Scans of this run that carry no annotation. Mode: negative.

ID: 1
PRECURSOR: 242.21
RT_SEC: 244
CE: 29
181.01 [61] 182.07 [7] 224.27 [5] 225.16 [100] 226.16 [12]
$$$$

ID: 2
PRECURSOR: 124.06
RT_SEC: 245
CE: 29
59.78 [5] 61.69 [100] 79.64 [97] 90.79 [9] 91.78 [8]
92.67 [3] 97.08 [4] 103.81 [17] 104.79 [20] 105.98 [4]
123.80 [48]
$$$$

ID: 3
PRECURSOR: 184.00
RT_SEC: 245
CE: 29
88.83 [46] 89.83 [17] 90.77 [14] 91.63 [17] 120.83 [40]
122.93 [11] 124.03 [19] 131.95 [11] 138.89 [42] 139.93 [29]
140.85 [26] 144.88 [18] 145.91 [52] 146.97 [57] 154.05 [12]
164.85 [95] 165.88 [100] 170.80 [15]
$$$$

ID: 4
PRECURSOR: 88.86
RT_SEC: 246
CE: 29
87.95 [16] 88.73 [100]
$$$$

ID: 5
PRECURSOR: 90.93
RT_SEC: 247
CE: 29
59.99 [1] 72.93 [1] 90.74 [100]
$$$$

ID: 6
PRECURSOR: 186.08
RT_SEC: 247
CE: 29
90.78 [12] 91.92 [20] 92.90 [15] 115.89 [20] 116.91 [11]
121.83 [11] 122.74 [13] 123.79 [45] 124.95 [29] 140.87 [20]
145.93 [19] 146.97 [34] 147.83 [42] 148.96 [19] 154.99 [15]
165.94 [36] 166.96 [100] 168.00 [42]
$$$$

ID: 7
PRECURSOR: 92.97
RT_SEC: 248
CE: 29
72.96 [1] 73.92 [1] 92.72 [100]
$$$$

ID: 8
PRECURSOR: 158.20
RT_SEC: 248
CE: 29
158.04 [100]
$$$$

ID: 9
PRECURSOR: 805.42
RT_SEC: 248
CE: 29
682.39 [4] 773.42 [100] 774.41 [21]
$$$$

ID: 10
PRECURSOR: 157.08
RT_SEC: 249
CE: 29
155.99 [14] 157.02 [100]
$$$$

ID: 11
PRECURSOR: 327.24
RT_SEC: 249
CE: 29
154.98 [3] 171.06 [21] 185.04 [3] 193.08 [4] 209.04 [15]
211.15 [45] 212.19 [4] 221.09 [16] 227.00 [3] 229.05 [100]
230.04 [10] 239.08 [14] 247.21 [5] 273.25 [5] 291.16 [55]
292.09 [9] 309.19 [20] 310.32 [4]
$$$$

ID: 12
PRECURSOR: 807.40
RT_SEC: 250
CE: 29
682.38 [4] 773.48 [100] 774.42 [45] 775.39 [12]
$$$$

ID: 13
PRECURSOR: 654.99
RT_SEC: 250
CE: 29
327.31 [100]
$$$$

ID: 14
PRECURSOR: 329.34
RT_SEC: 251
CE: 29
170.97 [20] 172.04 [20] 209.09 [9] 210.11 [18] 211.16 [24]
212.13 [50] 221.10 [7] 222.19 [18] 229.07 [46] 230.00 [100]
231.09 [13] 239.23 [9] 240.05 [16] 248.21 [9] 274.20 [8]
292.06 [89] 293.18 [10] 310.20 [32]
$$$$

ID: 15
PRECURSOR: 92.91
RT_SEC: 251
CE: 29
61.96 [1] 75.04 [1] 92.75 [100]
$$$$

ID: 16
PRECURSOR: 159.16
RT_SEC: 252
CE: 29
158.02 [100] 159.02 [10]
$$$$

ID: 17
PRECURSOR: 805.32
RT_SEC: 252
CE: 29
650.31 [5] 651.43 [2] 682.27 [6] 683.37 [3] 687.38 [2]
727.40 [5] 728.55 [4] 729.47 [15] 730.55 [5] 759.48 [4]
770.74 [3] 771.39 [37] 772.54 [35] 773.39 [100] 774.37 [41]
$$$$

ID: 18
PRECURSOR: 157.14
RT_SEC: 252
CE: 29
112.95 [1] 157.20 [100]
$$$$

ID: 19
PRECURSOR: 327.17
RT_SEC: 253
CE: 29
170.99 [100] 172.06 [9] 183.19 [5] 201.07 [13] 209.08 [7]
210.37 [4] 210.99 [24] 221.11 [11] 229.08 [54] 230.19 [4]
238.96 [15] 247.28 [5] 273.15 [5] 283.18 [3] 291.15 [46]
292.20 [10] 309.26 [36] 310.22 [6]
$$$$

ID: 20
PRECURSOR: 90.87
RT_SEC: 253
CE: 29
58.89 [1] 70.90 [1] 90.81 [100]
$$$$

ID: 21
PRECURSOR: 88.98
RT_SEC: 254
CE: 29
87.70 [11] 88.77 [100]
$$$$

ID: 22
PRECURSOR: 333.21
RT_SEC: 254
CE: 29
149.04 [8] 164.85 [7] 178.89 [10] 199.33 [7] 201.02 [39]
219.00 [20] 246.07 [32] 269.06 [22] 271.16 [82] 272.27 [22]
287.36 [100] 288.19 [23] 289.04 [34] 290.11 [16] 300.96 [6]
314.65 [23] 315.28 [98] 316.24 [33]
$$$$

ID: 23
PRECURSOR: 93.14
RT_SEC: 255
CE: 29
61.00 [1] 72.92 [1] 92.83 [100]
$$$$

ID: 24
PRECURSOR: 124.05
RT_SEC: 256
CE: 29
61.65 [100] 68.73 [3] 78.80 [12] 79.71 [69] 90.73 [6]
91.89 [5] 92.82 [2] 93.87 [2] 96.85 [4] 103.95 [4]
104.85 [15] 123.84 [64]
$$$$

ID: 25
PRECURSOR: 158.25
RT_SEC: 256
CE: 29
157.31 [29] 158.12 [100]
$$$$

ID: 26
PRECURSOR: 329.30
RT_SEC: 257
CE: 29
144.92 [4] 182.98 [41] 184.06 [5] 195.11 [7] 213.12 [3]
292.48 [3] 293.14 [10] 294.24 [2] 309.27 [3] 310.29 [4]
311.23 [100] 312.28 [17]
$$$$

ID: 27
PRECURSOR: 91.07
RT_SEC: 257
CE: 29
59.89 [1] 70.96 [1] 88.85 [2] 90.70 [100]
$$$$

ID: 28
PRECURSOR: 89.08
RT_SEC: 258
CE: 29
88.00 [11] 88.76 [100]
$$$$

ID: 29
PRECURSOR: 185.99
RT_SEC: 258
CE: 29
89.77 [15] 90.78 [21] 91.75 [29] 92.84 [26] 115.95 [20]
122.07 [17] 123.17 [28] 123.88 [28] 124.92 [18] 135.80 [15]
140.87 [23] 145.81 [14] 146.87 [54] 148.02 [62] 148.79 [17]
165.87 [41] 166.98 [100] 168.02 [48]
$$$$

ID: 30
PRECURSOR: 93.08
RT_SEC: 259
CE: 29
72.89 [1] 92.81 [100]
$$$$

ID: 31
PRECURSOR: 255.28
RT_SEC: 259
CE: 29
153.05 [3] 158.02 [3] 183.04 [3] 186.07 [3] 194.97 [2]
197.10 [4] 209.46 [4] 210.75 [13] 212.07 [7] 222.13 [7]
226.93 [4] 228.96 [3] 236.04 [7] 237.15 [26] 239.92 [3]
245.52 [3] 248.71 [6] 255.04 [100]
$$$$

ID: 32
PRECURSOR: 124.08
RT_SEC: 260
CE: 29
59.66 [6] 61.78 [100] 68.49 [2] 77.67 [2] 79.63 [88]
90.77 [5] 91.82 [5] 92.72 [6] 96.72 [4] 104.00 [10]
104.94 [26] 105.76 [5] 107.79 [3] 123.89 [52]
$$$$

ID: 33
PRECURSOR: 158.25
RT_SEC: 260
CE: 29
157.25 [37] 158.02 [100]
$$$$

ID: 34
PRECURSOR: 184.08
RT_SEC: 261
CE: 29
88.84 [73] 89.94 [18] 90.85 [11] 120.10 [19] 120.99 [13]
123.99 [12] 132.82 [20] 139.03 [42] 139.94 [27] 141.05 [39]
144.83 [12] 145.89 [36] 146.87 [25] 152.94 [21] 154.92 [22]
164.15 [16] 165.00 [64] 165.94 [100]
$$$$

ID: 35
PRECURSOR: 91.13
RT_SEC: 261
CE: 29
89.96 [10] 90.88 [100]
$$$$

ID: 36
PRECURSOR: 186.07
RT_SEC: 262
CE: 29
89.84 [11] 90.83 [20] 91.84 [26] 92.85 [31] 115.90 [15]
121.79 [22] 123.99 [45] 124.89 [22] 134.81 [10] 140.97 [25]
142.01 [10] 145.90 [13] 147.01 [44] 147.99 [44] 149.00 [15]
165.90 [29] 166.92 [100] 167.94 [51]
$$$$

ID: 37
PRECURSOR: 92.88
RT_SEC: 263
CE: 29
59.93 [1] 73.91 [1] 91.09 [1] 92.71 [100]
$$$$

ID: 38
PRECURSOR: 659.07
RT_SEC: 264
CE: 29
329.22 [100]
$$$$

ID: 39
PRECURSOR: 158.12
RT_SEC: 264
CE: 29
112.86 [1] 158.12 [100]
$$$$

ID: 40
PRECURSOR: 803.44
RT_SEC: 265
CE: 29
727.47 [3] 771.43 [100] 772.35 [24]
$$$$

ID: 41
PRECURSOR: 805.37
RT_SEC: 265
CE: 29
771.56 [100] 772.37 [41] 773.40 [11]
$$$$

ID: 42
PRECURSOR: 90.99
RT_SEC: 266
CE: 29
88.98 [1] 90.78 [100]
$$$$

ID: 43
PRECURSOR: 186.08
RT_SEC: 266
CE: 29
90.96 [15] 91.79 [23] 115.91 [15] 116.97 [13] 121.82 [27]
122.93 [11] 123.88 [50] 124.90 [40] 135.74 [11] 141.01 [25]
145.92 [13] 146.83 [42] 147.90 [57] 148.96 [17] 154.89 [16]
166.07 [34] 166.93 [100] 167.97 [59]
$$$$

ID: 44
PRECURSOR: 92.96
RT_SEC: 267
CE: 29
71.89 [1] 73.93 [1] 92.67 [100]
$$$$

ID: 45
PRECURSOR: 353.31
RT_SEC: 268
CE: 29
125.00 [73] 125.96 [4] 137.00 [16] 138.96 [3] 151.02 [7]
153.16 [4] 177.04 [3] 193.13 [4] 194.97 [100] 196.10 [10]
213.00 [5] 221.00 [7] 238.99 [3] 252.18 [5] 291.36 [13]
309.14 [84] 310.15 [18] 335.30 [4]
$$$$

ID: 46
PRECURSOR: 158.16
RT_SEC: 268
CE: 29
111.85 [1] 112.93 [1] 158.12 [100]
$$$$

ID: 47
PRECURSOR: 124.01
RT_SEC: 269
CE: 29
59.00 [4] 61.72 [100] 79.09 [20] 79.76 [61] 90.84 [11]
91.90 [5] 92.78 [2] 93.84 [3] 102.88 [2] 103.93 [14]
104.81 [28] 123.80 [72]
$$$$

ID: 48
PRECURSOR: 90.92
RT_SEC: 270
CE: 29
71.95 [1] 77.01 [1] 90.67 [100]
$$$$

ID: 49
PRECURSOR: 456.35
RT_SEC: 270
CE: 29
131.91 [4] 297.30 [12] 298.43 [3] 340.24 [40] 341.27 [100]
342.28 [19] 395.22 [6] 412.30 [43] 413.35 [13] 438.36 [4]
$$$$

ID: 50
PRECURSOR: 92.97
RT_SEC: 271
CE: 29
92.77 [100]
$$$$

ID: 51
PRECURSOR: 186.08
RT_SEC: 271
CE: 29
90.10 [11] 90.78 [18] 91.92 [17] 92.72 [25] 115.75 [24]
122.06 [13] 123.90 [59] 124.95 [32] 140.98 [13] 145.96 [11]
146.83 [55] 147.87 [41] 148.99 [19] 154.83 [17] 165.90 [29]
166.97 [100] 167.96 [48] 186.16 [14]
$$$$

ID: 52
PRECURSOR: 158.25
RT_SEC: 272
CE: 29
112.88 [1] 114.75 [2] 158.07 [100]
$$$$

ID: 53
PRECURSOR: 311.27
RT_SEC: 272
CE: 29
267.25 [76] 268.20 [12] 292.26 [6] 293.23 [100] 294.16 [16]
$$$$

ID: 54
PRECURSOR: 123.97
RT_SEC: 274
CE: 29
60.25 [3] 61.76 [100] 79.55 [66] 90.79 [9] 91.78 [8]
92.92 [6] 96.88 [2] 103.78 [6] 104.79 [32] 105.88 [5]
120.88 [4] 123.82 [64]
$$$$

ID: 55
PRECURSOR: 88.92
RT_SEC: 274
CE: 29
88.04 [22] 88.74 [100]
$$$$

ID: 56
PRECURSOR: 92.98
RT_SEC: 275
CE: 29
60.95 [1] 71.91 [1] 73.88 [1] 90.90 [1] 92.79 [100]
$$$$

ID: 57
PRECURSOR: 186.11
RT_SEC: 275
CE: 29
89.87 [15] 90.75 [32] 91.70 [25] 92.86 [32] 115.77 [17]
116.80 [14] 122.08 [18] 122.99 [19] 123.89 [57] 125.03 [38]
141.07 [25] 146.87 [56] 148.04 [42] 148.96 [16] 154.74 [14]
166.00 [57] 166.82 [100] 167.93 [66]
$$$$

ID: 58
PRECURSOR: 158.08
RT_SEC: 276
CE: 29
113.07 [1] 138.93 [1] 158.05 [100]
$$$$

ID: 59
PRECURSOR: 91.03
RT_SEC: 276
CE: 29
58.90 [1] 61.03 [1] 70.99 [1] 71.92 [1] 89.00 [1]
90.82 [100]
$$$$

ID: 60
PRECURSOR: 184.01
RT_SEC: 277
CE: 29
88.84 [56] 89.78 [25] 90.87 [16] 91.76 [18] 114.84 [17]
115.96 [16] 121.03 [23] 123.87 [22] 131.94 [17] 132.89 [19]
133.92 [22] 138.91 [41] 140.96 [23] 145.99 [36] 146.89 [29]
154.89 [26] 164.68 [82] 165.92 [100]
$$$$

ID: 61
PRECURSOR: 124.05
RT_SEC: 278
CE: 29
59.81 [5] 61.68 [100] 78.97 [5] 79.65 [66] 90.84 [11]
91.73 [6] 92.86 [5] 96.86 [6] 103.77 [10] 104.86 [32]
105.91 [4] 120.98 [4] 123.92 [56]
$$$$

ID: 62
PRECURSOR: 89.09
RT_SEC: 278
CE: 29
74.88 [1] 88.84 [100]
$$$$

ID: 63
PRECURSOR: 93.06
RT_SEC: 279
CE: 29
61.90 [1] 72.98 [1] 73.91 [1] 92.73 [100]
$$$$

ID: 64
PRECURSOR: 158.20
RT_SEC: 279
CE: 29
111.84 [1] 114.85 [2] 139.08 [1] 158.11 [100]
$$$$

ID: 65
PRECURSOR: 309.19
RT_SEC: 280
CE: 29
171.05 [4] 211.15 [11] 291.15 [100] 292.20 [3]
$$$$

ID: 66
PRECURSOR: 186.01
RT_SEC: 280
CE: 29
90.02 [18] 91.02 [21] 91.92 [27] 92.68 [24] 115.85 [22]
116.99 [13] 121.94 [27] 122.85 [12] 123.96 [60] 124.95 [32]
141.16 [16] 145.83 [15] 146.91 [67] 147.82 [34] 148.93 [19]
165.88 [54] 167.08 [100] 167.94 [68]
$$$$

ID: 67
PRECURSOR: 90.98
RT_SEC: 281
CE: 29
89.82 [14] 90.72 [100]
$$$$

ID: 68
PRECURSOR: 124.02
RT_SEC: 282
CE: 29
59.62 [3] 61.65 [100] 79.06 [11] 79.73 [69] 90.88 [5]
91.74 [3] 92.97 [6] 96.83 [3] 103.97 [6] 104.91 [27]
123.79 [67]
$$$$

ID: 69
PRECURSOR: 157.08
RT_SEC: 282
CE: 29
112.86 [1] 138.99 [1] 156.99 [100]
$$$$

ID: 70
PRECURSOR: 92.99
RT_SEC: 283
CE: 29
61.90 [1] 92.79 [100]
$$$$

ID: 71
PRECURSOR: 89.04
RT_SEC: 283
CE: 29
87.87 [10] 88.69 [100]
$$$$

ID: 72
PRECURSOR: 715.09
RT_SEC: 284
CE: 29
307.10 [2] 367.00 [3] 670.75 [19] 671.38 [100]
$$$$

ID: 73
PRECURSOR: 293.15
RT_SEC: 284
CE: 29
221.13 [39] 236.09 [100]
$$$$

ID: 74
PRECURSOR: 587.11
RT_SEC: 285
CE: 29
221.10 [24] 236.05 [31] 293.08 [100]
$$$$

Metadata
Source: Nicotiana tabacum
Sample: strain: White Burley; material: leaf; method: LC-MS negative ion mode, Thermo LTQ
Title: M-CMV infected Nicotiana tabacum
Repository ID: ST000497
